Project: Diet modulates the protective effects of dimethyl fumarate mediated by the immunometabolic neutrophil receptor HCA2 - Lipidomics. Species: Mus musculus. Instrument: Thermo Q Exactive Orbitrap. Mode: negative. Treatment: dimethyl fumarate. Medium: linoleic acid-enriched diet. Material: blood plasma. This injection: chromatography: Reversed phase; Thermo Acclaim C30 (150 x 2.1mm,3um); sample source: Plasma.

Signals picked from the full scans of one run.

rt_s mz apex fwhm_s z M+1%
872 862.600 1.7e5 12 - -
872 1619.886 1.6e5 13 - -
872 1251.587 1.6e5 16 1 52
872 1068.500 1.5e5 13 - -
872 796.589 1.3e5 13 - -
872 828.579 9.5e4 26 1 49
872 527.449 5.5e4 13 - -
872 1162.506 4.7e4 13 - -
872 950.617 3.9e4 25 - -
872 429.152 3.7e4 73 - -
876 872.581 7.0e5 12 1 54
876 940.571 3.9e5 12 1 57
876 1008.559 3.0e5 12 1 50
876 1076.545 2.2e5 12 - -
876 1000.513 1.9e5 13 - -
876 886.616 1.7e5 16 1 60
876 962.649 1.7e5 12 1 46
876 954.605 1.2e5 16 1 59
876 1030.638 9.8e4 12 - -
876 1022.594 9.7e4 16 - -
876 1090.583 8.7e4 13 - -
878 894.662 8.8e5 19 1 54
878 1016.729 5.0e5 16 - -
878 814.601 2.3e5 19 1 46
881 1143.640 3.4e5 33 - -
885 824.663 9.8e5 16 1 59
885 870.665 9.4e5 16 - -
885 846.564 7.4e5 13 1 51
885 1592.254 6.7e5 13 - -
885 916.636 3.7e5 29 1 84
885 942.653 3.2e5 26 - -
885 969.688 2.2e5 17 - -
885 1105.856 2.1e5 39 - -
885 865.642 1.8e5 17 - -
885 1824.317 1.8e5 17 - -
885 2635.955 1.6e5 23 - -
887 874.665 8.5e5 20 1 61
887 2686.978 7.4e5 17 1 171
887 798.598 4.4e5 13 1 58
887 987.633 3.7e5 17 1 57
887 1684.356 3.5e5 13 - -
887 1660.331 3.2e5 13 1 132
887 1728.309 2.7e5 17 1 86
887 2247.148 2.4e5 13 - -
887 2754.958 2.3e5 13 1 214
887 704.561 2.2e5 17 - -
887 802.563 2.0e5 140 - -
887 1156.672 1.8e5 17 - -
887 920.676 1.7e5 23 - -
887 1755.327 1.5e5 17 - -
887 2677.931 1.2e5 17 - -
891 2017.958 1.0e6 13 1 71
891 1645.117 9.9e5 13 2 106
891 2051.951 7.3e5 13 - -
891 650.610 6.4e5 11 1 34
891 1204.281 4.9e5 13 2 125
891 696.615 4.3e5 11 - -
891 293.175 4.3e5 20 - -
891 2363.553 4.0e5 11 1 137
891 2085.439 3.7e5 13 2 132
891 2299.572 3.3e5 11 - -
891 742.540 3.0e5 20 - -
891 1797.299 2.1e5 20 1 109
891 1821.341 2.0e5 17 - -
891 2703.948 1.9e5 23 - -
891 788.619 1.5e5 20 - -
894 618.583 1.0e6 11 1 38
894 794.650 6.3e5 14 - -
894 1466.908 4.6e5 11 1 67
894 1022.738 4.3e5 11 1 52
894 798.566 4.3e5 13 - -
894 1618.877 3.6e5 17 1 88
894 1272.774 2.9e5 14 - -
894 1238.275 2.8e5 14 2 157
894 1743.307 2.0e5 13 - -
898 800.618 7.2e5 26 1 50
898 806.605 5.7e5 33 1 62
898 1647.292 3.5e5 19 1 131
898 670.600 3.1e5 10 - -
898 1810.296 2.9e5 13 - -
898 840.613 2.0e5 14 - -
898 864.612 1.7e5 19 - -
902 928.627 1.0e6 32 1 49
902 902.611 7.5e5 16 1 48
902 1712.325 7.4e5 12 1 117
902 1279.826 7.2e5 12 1 68
902 886.654 7.0e5 23 1 57
902 774.602 6.1e5 16 1 48
902 592.568 6.0e5 12 1 49
902 1780.311 5.8e5 12 1 105
902 996.614 4.2e5 31 1 63
902 1848.298 3.8e5 16 1 101
902 1715.284 2.7e5 16 1 93
902 1622.286 2.4e5 10 - -
902 1851.271 1.8e5 12 - -
902 1187.584 7.4e4 41 - -
904 1618.323 8.7e5 16 1 84
904 769.624 6.8e5 12 1 57
904 1686.309 4.9e5 13 1 110
904 680.620 4.8e5 13 1 42
904 1754.295 4.8e5 13 1 100
904 863.687 4.8e5 16 1 48
904 821.632 4.7e5 16 1 47
904 913.668 3.4e5 16 1 52
904 1822.284 3.3e5 13 1 131
904 822.566 2.6e5 13 - -
904 1783.275 2.2e5 16 1 94
904 889.620 2.2e5 19 - -
904 875.690 2.2e5 13 - -
904 1984.271 2.2e5 19 1 94
904 957.608 2.2e5 19 1 56
904 984.626 2.1e5 36 1 74
904 1958.256 1.9e5 16 1 104
904 1025.595 1.8e5 15 1 46
904 1038.585 1.6e5 19 - -
904 805.581 1.4e5 23 - -
904 1185.612 1.2e5 15 - -
904 1853.271 9.0e4 22 - -
904 1906.265 8.0e4 16 - -
908 848.580 9.1e5 13 1 50
908 1171.598 7.2e5 19 1 49
908 1239.584 5.0e5 18 1 42
908 916.568 3.4e5 13 1 48
908 944.668 3.4e5 10 - -
908 984.556 2.9e5 10 - -
908 1307.570 2.9e5 21 1 64
908 1890.264 2.4e5 27 1 116
908 1049.641 2.0e5 13 1 47
908 1052.610 1.8e5 23 - -
908 1117.626 1.6e5 18 1 68
908 1120.598 1.3e5 22 1 68
908 2052.254 1.3e5 19 1 92
908 1093.581 1.2e5 18 1 65
908 1253.600 1.1e5 21 - -
908 1321.587 1.0e5 18 - -
908 1079.643 9.7e4 16 - -
908 1161.570 8.6e4 21 - -
908 803.566 8.5e4 118 - -
908 1904.273 7.4e4 13 - -
910 644.600 8.8e5 16 1 51
910 1641.335 5.5e5 9 1 139
910 1709.322 5.1e5 9 1 96
910 1777.311 4.2e5 9 1 105
910 1667.351 3.5e5 12 1 86
910 1845.295 3.1e5 12 1 110
910 1064.602 3.1e5 27 1 47
910 1913.283 2.7e5 12 1 110
910 1736.339 2.4e5 12 - -
910 838.599 2.1e5 9 - -
910 930.633 1.9e5 26 - -
910 734.632 1.7e5 12 - -
910 680.577 1.2e5 12 - -
910 1443.549 1.2e5 26 - -
910 2120.234 9.3e4 15 - -
914 868.689 8.6e5 12 1 60
914 936.674 6.8e5 15 1 64
914 883.693 5.7e5 18 1 58
914 936.613 5.5e5 12 1 54
914 1058.636 4.8e5 15 1 59
914 1732.333 4.6e5 12 - -
914 972.570 4.2e5 12 1 45
914 1664.349 3.8e5 12 - -
914 646.614 3.1e5 12 - -
914 896.683 3.0e5 18 1 47
914 804.576 2.6e5 23 - -
914 931.703 2.5e5 12 - -
914 1004.663 2.3e5 12 - -
914 912.634 2.2e5 26 - -
914 971.572 2.2e5 9 - -
914 1126.623 2.2e5 12 - -
914 1132.588 2.0e5 27 1 70
914 1803.324 1.9e5 12 1 88
914 966.689 1.8e5 9 - -
914 855.593 1.8e5 12 - -
914 1981.266 1.7e5 12 1 123
914 707.596 1.6e5 12 - -
914 980.620 1.1e5 12 - -
914 951.681 1.1e5 18 1 53
914 914.634 7.6e4 15 - -
917 1239.832 4.8e5 12 1 72
917 832.610 4.5e5 66 - -
917 772.589 3.8e5 17 1 52
917 1193.827 2.7e5 8 1 75
917 654.605 1.9e5 12 - -
917 1200.577 1.7e5 17 - -
917 746.572 1.5e5 8 - -
917 1375.558 1.5e5 24 1 76
917 1268.562 8.4e4 21 - -
917 1511.533 8.3e4 15 - -
917 921.680 5.7e4 13 - -
920 824.667 1.2e5 16 - -
923 892.568 1.3e5 14 - -
923 1028.544 1.0e5 11 - -
923 1008.553 8.6e4 11 - -
923 1076.540 6.1e4 11 - -
925 964.634 9.4e5 14 1 54
925 804.594 9.4e5 11 1 42
925 1076.837 6.6e5 14 1 67
925 842.675 3.9e5 14 1 56
925 824.581 3.0e5 16 1 43
925 910.598 2.7e5 11 1 63
925 1032.621 2.5e5 14 1 67
925 664.591 2.3e5 14 1 43
925 942.638 2.2e5 11 1 84
925 618.584 2.0e5 11 - -
925 944.558 2.0e5 11 - -
925 978.647 1.6e5 15 1 63
925 1100.607 1.6e5 11 - -
925 905.682 1.6e5 8 - -
925 1486.927 1.4e5 11 - -
925 960.556 1.2e5 14 - -
925 940.568 1.1e5 11 - -
925 886.617 9.6e4 11 - -
925 681.580 8.6e4 30 - -
925 1114.621 4.9e4 12 - -
928 910.658 5.4e5 15 1 53
928 894.662 3.1e5 18 1 56
928 850.655 2.8e5 12 1 36
928 750.547 2.2e5 11 1 46
928 968.713 2.0e5 11 1 54
928 620.600 1.7e5 12 1 30
928 866.630 1.2e5 12 - -
928 904.712 1.1e5 10 - -
928 880.691 8.6e4 14 - -
928 1046.632 6.1e4 11 - -
928 1943.307 5.5e4 12 1 103
928 2147.261 4.2e4 10 - -
928 1120.531 4.1e4 14 - -
931 1265.602 3.7e5 20 1 60
931 840.615 3.0e5 14 1 49
931 1333.589 2.5e5 23 1 71
931 1537.551 1.2e5 20 1 59
931 668.622 7.5e4 15 - -
931 1876.327 7.3e4 9 1 69
931 1808.337 6.5e4 11 1 98
931 1348.609 6.4e4 28 1 83
931 857.764 6.3e4 15 - -
931 2012.305 6.1e4 11 1 95
931 1740.352 6.0e4 9 1 97
931 1161.739 5.9e4 14 - -
931 1055.625 5.9e4 14 - -
931 742.578 5.8e4 12 - -
931 1191.600 4.9e4 13 - -
931 950.571 4.7e4 12 - -
931 714.627 4.7e4 11 - -
931 1391.546 4.6e4 21 1 98
931 1259.584 4.5e4 11 - -
931 1527.525 3.8e4 18 - -
933 995.666 6.6e5 15 1 54
933 799.670 6.1e5 15 1 47
933 1063.654 5.0e5 15 1 57
933 814.600 3.9e5 15 1 56
933 1131.641 3.7e5 18 1 55
933 1199.628 2.9e5 18 1 49
933 1401.578 1.8e5 23 1 66
933 1469.565 1.3e5 26 1 97
933 666.606 1.2e5 8 - -
933 882.585 9.0e4 14 - -
933 1145.656 8.3e4 18 - -
933 1672.364 7.5e4 9 1 102
933 1255.570 7.4e4 16 - -
933 1189.592 6.7e4 32 - -
933 1323.559 6.2e4 22 - -
933 938.649 5.8e4 18 - -
933 1213.646 5.5e4 40 - -
933 1257.579 5.3e4 28 - -
933 1077.668 5.2e4 23 - -
933 1282.585 5.1e4 18 1 76
933 987.637 4.6e4 13 - -
933 1673.531 4.5e4 15 - -
933 1080.644 4.4e4 10 - -
933 1461.545 4.1e4 12 - -
935 527.481 1.7e5 9 - -
935 1483.582 7.2e4 36 1 58
935 1605.539 7.0e4 18 1 82
935 1325.568 6.6e4 15 - -
935 1147.619 4.8e4 18 - -
937 1415.593 8.6e4 33 1 58
937 735.503 4.7e4 31 - -
937 775.623 4.5e4 12 - -
937 1048.649 4.3e4 21 - -
937 1006.636 4.0e4 12 - -
939 912.673 3.9e5 26 - -
939 1564.911 2.5e5 10 1 87
939 1383.875 1.7e5 12 1 65
939 1632.896 1.2e5 10 1 101
939 792.596 7.7e4 7 - -
939 1451.863 7.7e4 10 1 72
939 594.585 7.5e4 13 - -
939 980.662 7.1e4 23 - -
939 842.627 6.6e4 20 - -
939 1700.889 6.0e4 11 - -
939 632.926 4.5e4 33 - -
939 928.838 3.8e4 28 - -
940 864.615 1.6e5 11 1 51
940 640.591 1.2e5 13 1 34
940 827.567 4.8e4 33 - -
940 1551.568 4.6e4 33 - -
940 605.889 4.1e4 20 - -
943 700.604 9.4e5 12 - -
943 806.611 6.0e5 20 1 55
943 727.624 5.3e5 12 1 46
943 939.683 4.6e5 18 1 59
943 702.605 3.4e5 20 1 45
943 637.591 3.0e5 12 - -
943 754.660 2.8e5 12 1 41
943 811.674 1.8e5 14 - -
943 1143.646 1.8e5 28 1 50
943 778.620 1.5e5 12 1 40
943 1211.634 1.5e5 28 1 58
943 874.598 1.5e5 17 1 50
943 1279.619 1.1e5 30 1 67
943 654.582 1.0e5 10 - -
943 1347.607 9.8e4 30 - -
943 958.810 9.1e4 12 1 75
943 1010.574 8.3e4 14 - -
943 942.585 8.1e4 14 1 49
943 1004.729 7.1e4 9 1 75
943 724.648 6.4e4 12 - -
943 512.801 6.3e4 18 - -
943 627.562 5.5e4 10 - -
943 1039.725 5.0e4 15 - -
943 1541.548 3.7e4 13 - -
943 1090.623 3.5e4 10 1 102
945 854.676 9.7e5 13 1 55
945 782.610 8.6e5 15 1 52
945 833.679 6.6e5 17 1 49
945 1036.756 4.8e5 13 1 62
945 808.670 3.8e5 13 1 51
945 1007.671 2.5e5 18 1 58
945 1075.658 2.2e5 18 1 51
945 990.749 1.9e5 13 1 59
945 850.598 1.7e5 15 1 54
945 1104.743 1.4e5 10 1 63
945 901.666 1.4e5 17 1 53
945 922.660 1.3e5 13 - -
945 591.586 1.3e5 10 - -
945 752.563 9.9e4 13 - -
945 828.531 8.4e4 9 - -
945 918.586 8.4e4 15 1 52
945 824.614 8.2e4 14 1 70
945 969.654 7.8e4 17 1 58
945 954.645 7.7e4 18 1 59
945 1037.640 6.9e4 13 - -
945 826.532 6.7e4 12 - -
945 1105.625 4.7e4 13 - -
945 1022.633 4.7e4 14 - -
945 794.570 4.1e4 9 - -
948 856.690 6.6e5 13 - -
948 812.666 5.8e5 13 1 50
948 678.607 4.7e5 10 1 42
948 632.601 3.0e5 10 1 45
948 810.685 2.2e5 13 - -
948 695.598 1.2e5 10 - -
948 924.676 1.2e5 13 - -
948 668.578 1.2e5 10 1 49
948 744.594 1.0e5 13 1 46
948 773.656 9.3e4 17 - -
948 646.858 6.9e4 33 - -
948 1054.562 5.6e4 10 - -
948 714.845 5.1e4 33 - -
951 816.615 5.8e5 13 1 49
951 885.712 1.5e5 15 - -
951 662.612 1.3e5 19 - -
951 708.616 7.4e4 19 - -
951 640.537 6.5e4 10 - -
951 860.850 5.7e4 33 - -
951 874.867 5.0e4 20 - -
951 698.875 4.0e4 20 - -
951 630.888 3.9e4 22 - -
951 892.648 3.7e4 10 - -
951 782.835 3.5e4 20 - -
953 674.588 9.0e5 14 1 40
953 701.608 6.8e5 20 - -
953 790.599 1.9e5 19 1 59
953 848.642 1.5e5 19 - -
953 752.604 1.4e5 14 - -
953 884.602 1.1e5 13 - -
953 798.595 9.6e4 10 - -
953 875.658 9.4e4 23 - -
956 877.703 9.0e5 15 1 50
956 728.644 4.9e5 11 1 49
956 932.794 3.2e5 11 1 58
956 1026.672 2.6e5 11 1 52
956 945.690 2.0e5 13 1 93
956 907.685 1.1e5 12 1 67
956 1013.680 1.0e5 13 1 63
956 817.678 9.9e4 13 - -
956 646.617 9.1e4 13 - -
956 768.556 6.3e4 20 - -
956 2180.219 6.1e4 11 - -
956 1935.303 4.9e4 12 - -
956 1517.525 4.3e4 23 - -
956 1297.818 3.8e4 16 - -
958 1253.601 1.0e6 18 1 53
958 780.593 9.1e5 13 1 54
958 958.684 7.2e5 11 1 53
958 1321.589 6.6e5 20 1 66
958 1646.354 5.0e5 12 1 105
958 1714.339 4.5e5 12 1 101
